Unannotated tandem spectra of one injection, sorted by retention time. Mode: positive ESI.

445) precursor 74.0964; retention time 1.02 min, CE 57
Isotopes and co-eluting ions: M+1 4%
ProductMz    Intensity
=========================
74.0964      100

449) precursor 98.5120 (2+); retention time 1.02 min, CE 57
ProductMz    Intensity
=========================
54.0341      25
55.0544      6
55.9345      2
56.0497      63
56.9425      7
57.0449      10
57.0531      5
57.9350      4
58.0652      6
67.0416      3
70.0399      2
70.0652      3
71.0604      100
72.9372      4
81.0447      15
82.0651      55
87.0041      3
113.9640     3

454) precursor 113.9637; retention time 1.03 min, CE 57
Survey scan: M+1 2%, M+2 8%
ProductMz    Intensity
=========================
60.3754      76
75.5477      100
96.8484      78

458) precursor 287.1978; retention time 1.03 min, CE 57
ProductMz    Intensity
=========================
65.2332      52
133.1917     46
142.5042     52
154.3203     53
216.9131     52
219.2912     100
221.4280     48

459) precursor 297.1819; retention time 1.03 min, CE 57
ProductMz    Intensity
=========================
65.9049      95
78.8751      90
250.2166     97
268.3107     100

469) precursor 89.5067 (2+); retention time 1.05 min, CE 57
ProductMz    Intensity
=========================
55.9346      8
71.9294      2
72.0808      2
72.9371      42
74.9978      2
75.4960      7
77.9987      13
87.0040      75
87.5056      2
96.0093      8
98.5121      5
99.9481      7
108.9582     16
113.9636     100
115.9433     2
131.9742     36
133.9537     2
154.9906     2

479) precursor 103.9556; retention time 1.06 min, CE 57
ProductMz    Intensity
=========================
62.9292      100

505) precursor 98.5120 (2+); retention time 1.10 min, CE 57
ProductMz    Intensity
=========================
55.9347      21
56.0499      8
56.9424      100
57.9350      22
57.9430      12
71.0605      21
72.9371      85
75.5930      5
77.9992      9
87.0041      60
90.9476      35
96.0098      6
98.5120      10
104.9035     6
109.0027     5
113.9637     48
131.9742     16
154.6813     5

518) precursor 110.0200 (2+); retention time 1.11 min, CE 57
ProductMz    Intensity
=========================
69.0804      4
72.9370      14
74.9611      4
77.7279      4
77.9988      15
87.0041      100
90.9473      7
96.0089      8
113.9638     38
114.0923     4
115.5281     4
125.8887     4
131.9741     10

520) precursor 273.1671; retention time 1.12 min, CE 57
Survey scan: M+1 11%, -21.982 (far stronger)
ProductMz    Intensity
=========================
51.9401      1
273.1669     100

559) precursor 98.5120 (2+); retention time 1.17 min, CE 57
ProductMz    Intensity
=========================
53.7236      5
55.9345      25
56.9424      100
57.9350      16
57.9430      5
62.6421      5
66.6639      4
72.9372      78
77.9988      10
87.0039      44
89.8033      4
90.9479      19
113.9638     34
131.9743     11
154.7260     6
162.6226     6
182.8830     5

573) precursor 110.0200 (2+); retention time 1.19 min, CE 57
ProductMz    Intensity
=========================
55.9082      3
58.5374      4
72.9368      13
77.9985      13
87.0040      100
90.9475      6
96.0091      9
113.9636     49
114.9634     5
131.3820     5
131.9739     16
138.5691     4
173.8768     4
219.4710     4

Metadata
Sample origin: Homo sapiens
Mass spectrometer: Thermo Q Exactive HF hybrid Orbitrap
Run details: material: A549 cells; treatment: mock infection (DMEM only); time: 4 days; strain: A549; genotype: Human
Project: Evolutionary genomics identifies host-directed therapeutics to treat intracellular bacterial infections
